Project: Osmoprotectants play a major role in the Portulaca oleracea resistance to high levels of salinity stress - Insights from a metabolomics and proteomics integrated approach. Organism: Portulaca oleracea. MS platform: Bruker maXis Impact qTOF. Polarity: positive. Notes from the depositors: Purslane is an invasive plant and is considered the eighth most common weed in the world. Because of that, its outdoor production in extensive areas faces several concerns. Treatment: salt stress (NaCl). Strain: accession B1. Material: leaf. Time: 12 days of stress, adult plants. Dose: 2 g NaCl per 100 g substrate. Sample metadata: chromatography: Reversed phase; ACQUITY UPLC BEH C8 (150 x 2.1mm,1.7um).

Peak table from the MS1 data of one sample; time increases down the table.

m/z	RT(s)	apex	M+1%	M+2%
224.1	997	1.7e3	-	-
452.4	997	1.6e3	-	-
325.3	997	1.4e3	-	-
385.3	997	1.2e3	-	-
640.5	998	1.9e3	-	-
195.1	998	2.5e3	-	-
458.3	998	2.1e3	-	-
645.5	998	1.2e3	-	-
610.2	999	3.0e3	-	-
194.1	999	1.4e3	-	-
160.0	999	1.3e3	-	-
513.4	999	1.3e3	-	-
557.1	999	1.6e3	-	-
665.0	999	1.6e3	-	-
480.2	1000	2.1e3	-	-
239.1	1000	1.6e3	-	-
193.0	1000	1.6e3	-	-
547.2	1001	1.6e3	-	-
301.1	1001	1.7e3	-	-
469.4	1001	1.6e3	-	-
536.2	1002	1.4e3	-	-
473.2	1002	2.2e3	-	-
610.2	1002	2.6e3	-	-
391.3	1002	2.0e3	-	-
496.3	1002	1.7e3	-	-
570.5	1002	1.5e3	-	-
150.1	1003	1.7e3	-	-
596.5	1003	1.7e3	-	-
211.0	1003	1.8e3	-	-
162.0	1003	1.4e3	-	-
540.4	1003	1.3e3	-	-
435.3	1004	3.2e3	-	-
664.5	1004	2.9e3	-	-
610.2	1005	3.2e3	-	-
339.3	1005	2.0e3	-	-
452.4	1005	1.6e3	-	-
469.4	1005	1.9e3	-	-
665.0	1006	1.8e3	-	-
160.0	1006	1.5e3	-	-
694.0	1006	1.2e3	-	-
752.0	1007	1.2e3	-	-
494.6	1007	1.3e3	-	-
725.0	1007	1.2e3	-	-
96.0	1008	1.9e3	-	-
606.4	1008	2.9e3	-	-
611.2	1008	2.0e3	-	-
458.4	1008	1.6e3	-	-
482.4	1008	1.5e3	-	-
477.8	1009	1.8e3	-	-
570.5	1009	1.3e3	-	-
606.9	1010	2.5e3	-	-
557.4	1010	1.8e3	-	-
513.4	1011	2.5e3	-	-
301.1	1011	1.8e3	-	-
88.0	1011	1.5e3	-	-
619.4	1011	1.3e3	-	-
469.4	1012	1.9e3	-	-
160.0	1012	1.4e3	-	-
523.3	1013	3.2e3	-	-
539.3	1013	1.6e3	-	-
754.0	1014	2.4e3	-	-
469.3	1014	1.8e3	-	-
339.3	1014	1.8e3	-	-
783.0	1014	1.5e3	-	-
245.1	1014	1.2e3	-	-
385.2	1014	1.6e3	-	-
437.2	1014	1.2e3	-	-
667.5	1015	3.0e3	-	-
357.1	1015	1.7e3	-	-
589.4	1015	1.4e3	-	-
545.4	1015	2.1e3	-	-
698.9	1015	1.3e3	-	-
531.4	1016	1.5e3	-	-
756.5	1016	1.7e3	-	-
626.4	1016	1.7e3	-	-
669.9	1016	3.0e3	-	-
698.4	1016	1.7e3	-	-
439.1	1017	3.1e3	-	-
611.9	1017	3.0e3	-	-
507.1	1017	2.2e3	-	-
294.9	1017	1.6e3	-	-
362.9	1017	2.9e3	-	-
135.0	1017	1.5e3	-	-
430.9	1017	1.8e3	-	-
81.0	1018	2.8e3	-	-
385.3	1018	2.1e3	-	-
217.1	1018	3.1e3	-	-
455.1	1018	2.1e3	-	-
232.9	1018	2.0e3	-	-
814.5	1018	1.2e3	-	-
172.1	1018	1.9e3	-	-
244.9	1018	1.6e3	-	-
667.0	1019	3.2e3	-	-
677.9	1019	1.6e3	-	-
473.3	1019	1.4e3	-	-
530.8	1019	1.9e3	-	-
150.1	1019	1.9e3	-	-
619.4	1019	1.9e3	-	-
122.1	1019	1.8e3	-	-
557.1	1019	1.8e3	-	-
631.1	1019	1.4e3	-	-
385.3	1019	2.8e3	-	-
614.8	1019	1.6e3	-	-
617.4	1019	1.6e3	-	-
619.9	1019	1.5e3	-	-
310.9	1020	2.3e3	-	-
616.9	1020	2.2e3	-	-
754.5	1020	1.4e3	-	-
304.3	1020	1.6e3	-	-
495.2	1020	1.5e3	-	-
409.3	1020	1.5e3	-	-
260.9	1021	3.2e3	-	-
326.9	1021	3.2e3	-	-
610.2	1021	3.0e3	-	-
248.9	1021	2.8e3	-	-
562.8	1021	2.3e3	-	-
677.4	1021	2.2e3	-	-
195.1	1021	1.9e3	-	-
494.8	1022	2.7e3	-	-
585.4	1022	2.4e3	-	-
546.8	1022	1.9e3	-	-
551.6	1022	1.8e3	-	-
412.8	1022	1.4e3	-	-
104.1	1022	1.3e3	-	-
368.4	1022	2.9e3	-	-
510.8	1022	2.2e3	-	-
358.8	1022	1.8e3	-	-
250.9	1022	1.4e3	-	-
112.9	1023	3.2e3	-	-
426.8	1023	2.8e3	-	-
266.8	1023	2.2e3	-	-
232.1	1023	2.1e3	-	-
630.8	1023	1.4e3	-	-
276.9	1023	2.9e3	-	-
265.1	1023	2.6e3	-	-
675.4	1023	2.2e3	-	-
606.9	1023	2.1e3	-	-
780.6	1023	1.4e3	-	-
809.6	1023	1.2e3	-	-
606.4	1023	2.7e3	-	-
485.3	1023	2.7e3	-	-
494.6	1023	2.5e3	-	-
222.8	1023	1.8e3	-	-
665.0	1024	2.4e3	-	-
179.1	1024	2.2e3	-	-
289.0	1024	3.0e3	-	-
422.3	1024	2.9e3	-	-
674.9	1024	2.8e3	-	-
343.1	1024	2.4e3	-	-
523.6	1024	1.8e3	-	-
406.3	1025	2.8e3	-	-
229.2	1025	1.7e3	-	-
373.1	1025	1.7e3	-	-
246.1	1025	2.9e3	-	-
522.6	1025	2.5e3	-	-
241.2	1025	2.2e3	-	-
521.8	1025	1.7e3	-	-
338.3	1025	3.2e3	-	-
243.9	1026	2.8e3	-	-
449.8	1026	1.9e3	-	-
531.9	1026	3.1e3	-	-
279.9	1026	3.0e3	-	-
135.9	1026	2.9e3	-	-
283.9	1026	2.9e3	-	-
513.8	1026	2.9e3	-	-
205.0	1026	2.7e3	-	-
265.9	1026	2.7e3	-	-
469.8	1026	2.4e3	-	-
297.9	1026	2.1e3	-	-
161.0	1026	2.1e3	-	-
286.9	1026	3.1e3	-	-
281.9	1026	3.0e3	-	-
313.9	1026	2.9e3	-	-
322.9	1026	2.9e3	-	-
202.0	1026	2.9e3	-	-
305.1	1026	2.7e3	-	-
295.9	1026	2.6e3	-	-
331.9	1026	2.0e3	-	-
244.9	1026	1.9e3	-	-
143.0	1027	3.1e3	-	-
115.0	1027	3.1e3	-	-
92.9	1027	3.0e3	-	-
306.9	1027	2.9e3	-	-
157.0	1027	2.9e3	-	-
112.5	1027	2.8e3	-	-
120.0	1027	2.6e3	-	-
118.5	1027	2.6e3	-	-
290.9	1027	2.5e3	-	-
307.9	1027	2.4e3	-	-
222.1	1027	2.0e3	-	-
104.0	1027	3.2e3	-	-
151.0	1027	3.1e3	-	-
126.0	1027	2.9e3	-	-
79.5	1027	2.6e3	-	-
179.0	1027	2.3e3	-	-
289.9	1027	2.2e3	-	-
107.5	1027	2.2e3	-	-
121.0	1027	2.1e3	-	-
204.0	1027	1.8e3	-	-
176.0	1027	1.5e3	-	-
193.0	1027	1.3e3	-	-
105.5	1027	2.9e3	-	-
299.9	1027	2.0e3	-	-
77.5	1027	2.0e3	-	-
266.9	1027	1.9e3	-	-
102.9	1027	1.5e3	-	-
116.5	1028	2.6e3	-	-
273.9	1028	1.8e3	-	-
278.9	1028	1.6e3	-	-
121.0	1028	1.4e3	-	-
197.0	1028	2.7e3	-	-
138.0	1028	2.0e3	-	-
218.0	1028	3.2e3	-	-
253.0	1028	2.2e3	-	-
220.0	1028	2.1e3	-	-
159.9	1028	2.0e3	-	-
300.9	1029	1.7e3	-	-
271.9	1029	1.5e3	-	-
403.1	1029	1.2e3	-	-
200.0	1029	2.4e3	-	-
258.9	1029	1.7e3	-	-
277.9	1029	1.5e3	-	-
318.9	1030	2.3e3	-	-
205.0	1030	2.2e3	-	-
276.9	1030	1.7e3	-	-
123.0	1030	2.2e3	-	-
161.0	1030	2.1e3	-	-
197.0	1030	1.9e3	-	-
278.9	1031	1.1e3	-	-
151.9	1031	1.9e3	-	-
204.0	1032	3.1e3	-	-
172.0	1032	2.2e3	-	-
200.0	1032	3.1e3	-	-
276.9	1032	2.6e3	-	-
158.0	1032	2.4e3	-	-
167.0	1032	1.6e3	-	-
172.0	1033	2.4e3	-	-
177.0	1033	2.4e3	-	-
228.0	1033	1.4e3	-	-
112.0	1033	1.4e3	-	-
282.9	1034	2.3e3	-	-
323.9	1034	1.9e3	-	-
104.5	1034	2.9e3	-	-
338.0	1035	2.5e3	-	-
174.0	1035	1.5e3	-	-
77.0	1035	1.3e3	-	-
251.0	1035	1.1e3	-	-
295.9	1035	2.9e3	-	-
172.0	1035	2.7e3	-	-
103.0	1035	1.6e3	-	-
135.9	1035	3.1e3	-	-
196.0	1035	2.7e3	-	-
116.0	1036	2.5e3	-	-
275.9	1036	2.2e3	-	-
133.0	1036	1.2e3	-	-
204.0	1036	2.9e3	-	-
161.0	1036	1.6e3	-	-
116.0	1037	1.9e3	-	-
271.8	1037	1.6e3	-	-
293.9	1037	1.5e3	-	-
151.9	1038	2.7e3	-	-
174.0	1038	2.6e3	-	-
167.0	1038	2.4e3	-	-
175.0	1038	2.2e3	-	-
190.0	1038	2.2e3	-	-
191.0	1038	2.0e3	-	-
326.9	1038	1.6e3	-	-
204.0	1039	2.4e3	-	-
313.9	1039	2.0e3	-	-
192.0	1039	1.5e3	-	-
194.1	1039	1.7e3	-	-
237.0	1040	1.3e3	-	-
179.0	1040	1.7e3	-	-
126.0	1040	1.3e3	-	-
194.1	1041	1.9e3	-	-
147.0	1041	1.8e3	-	-
225.1	1041	1.4e3	-	-
103.1	1042	1.8e3	-	-
213.9	1042	1.6e3	-	-
231.9	1042	2.3e3	-	-
174.0	1042	2.1e3	-	-
130.0	1043	1.8e3	-	-
119.1	1043	1.5e3	-	-
275.9	1044	2.2e3	-	-
280.9	1044	1.8e3	-	-
89.5	1044	1.7e3	-	-
172.0	1044	3.2e3	-	-
287.9	1045	1.9e3	-	-
471.8	1045	1.5e3	-	-
185.0	1045	1.2e3	-	-
149.0	1045	1.9e3	-	-
161.0	1045	1.9e3	-	-
173.0	1045	1.3e3	-	-
145.5	1045	1.3e3	-	-
83.0	1046	1.6e3	-	-
179.0	1046	2.3e3	-	-
194.1	1046	1.7e3	-	-
111.0	1046	1.7e3	-	-
200.0	1046	1.6e3	-	-
426.8	1046	1.9e3	-	-
246.9	1047	1.9e3	-	-
282.9	1047	1.4e3	-	-
305.9	1048	2.5e3	-	-
172.0	1049	3.1e3	-	-
149.0	1049	1.2e3	-	-
183.0	1049	2.8e3	-	-
176.0	1049	2.3e3	-	-
204.0	1050	2.8e3	-	-
194.1	1050	1.8e3	-	-
184.0	1051	2.3e3	-	-
149.0	1052	1.7e3	-	-
202.0	1052	1.4e3	-	-
158.0	1056	1.3e3	-	-
98.0	1058	2.3e3	-	-
94.0	1060	1.3e3	-	-
98.0	1060	1.9e3	-	-
149.0	1060	1.6e3	-	-
97.5	1062	1.5e3	-	-
183.0	1063	1.7e3	-	-
98.0	1065	1.6e3	-	-
144.0	1065	1.3e3	-	-
149.0	1066	1.6e3	-	-
119.0	1066	1.7e3	-	-
179.0	1070	1.2e3	-	-
164.0	1071	1.5e3	-	-
105.0	1072	1.8e3	-	-
119.0	1072	1.5e3	-	-
149.0	1073	2.3e3	-	-
104.5	1073	1.6e3	-	-
105.0	1075	1.6e3	-	-
96.5	1079	2.0e3	-	-
196.0	1079	1.3e3	-	-
105.0	1081	2.0e3	-	-
164.0	1081	1.3e3	-	-
172.0	1081	1.3e3	-	-
119.1	1082	1.7e3	-	-
129.0	1082	1.5e3	-	-
105.0	1083	1.7e3	-	-
90.9	1084	1.6e3	-	-
96.5	1085	1.4e3	-	-
146.0	1086	1.5e3	-	-
108.5	1088	1.6e3	-	-
172.0	1090	1.3e3	-	-
105.0	1092	1.8e3	-	-
178.0	1092	1.6e3	-	-
95.5	1092	1.6e3	-	-
119.1	1093	1.3e3	-	-
149.0	1094	2.2e3	-	-
95.5	1094	1.3e3	-	-
131.0	1096	1.7e3	-	-
96.5	1098	1.4e3	-	-
95.5	1098	1.3e3	-	-
119.1	1098	1.5e3	-	-
178.0	1099	1.2e3	-	-
285.3	1101	1.2e3	-	-
219.0	1102	1.2e3	-	-
219.0	1107	1.2e3	-	-
119.1	1110	1.8e3	-	-
96.5	1111	1.5e3	-	-
103.1	1111	2.1e3	-	-
96.5	1113	1.5e3	-	-
102.1	1114	1.5e3	-	-
119.1	1118	1.8e3	-	-
97.0	1119	1.7e3	-	-
105.0	1119	1.7e3	-	-
107.0	1121	1.3e3	-	-
102.1	1123	1.8e3	-	-
96.5	1124	1.8e3	-	-
97.0	1126	1.6e3	-	-
201.0	1127	1.8e3	-	-
119.1	1128	1.4e3	-	-
102.1	1130	1.3e3	-	-
119.1	1131	1.6e3	-	-
114.0	1131	1.8e3	-	-
97.0	1134	1.7e3	-	-
96.5	1136	1.5e3	-	-
102.1	1138	1.7e3	-	-
105.0	1138	1.8e3	-	-
96.5	1139	1.5e3	-	-
201.0	1140	1.3e3	-	-
205.0	1140	1.5e3	-	-
105.0	1142	2.0e3	-	-
205.0	1144	1.6e3	-	-
201.0	1145	1.6e3	-	-
119.1	1148	1.5e3	-	-
114.0	1149	1.5e3	-	-
102.1	1154	1.4e3	-	-
205.0	1155	2.0e3	-	-
96.5	1155	1.4e3	-	-
175.0	1158	1.3e3	-	-
205.0	1158	1.6e3	-	-
102.1	1163	1.3e3	-	-
96.5	1164	1.5e3	-	-
119.1	1165	1.5e3	-	-
175.0	1166	1.5e3	-	-
105.0	1167	2.0e3	-	-
96.5	1170	1.5e3	-	-
205.0	1173	1.4e3	-	-
238.0	1173	1.6e3	-	-
175.0	1174	1.2e3	-	-
119.1	1178	2.2e3	-	-
285.3	1182	1.2e3	-	-
205.0	1187	1.2e3	-	-
96.5	1187	1.4e3	-	-
236.0	1187	2.0e3	-	-
149.0	1188	2.1e3	-	-
220.0	1188	1.8e3	-	-
119.1	1189	1.4e3	-	-
238.0	1195	1.4e3	-	-
238.0	1198	1.3e3	-	-
96.5	1199	1.8e3	-	-
119.1	1200	1.4e3	-	-
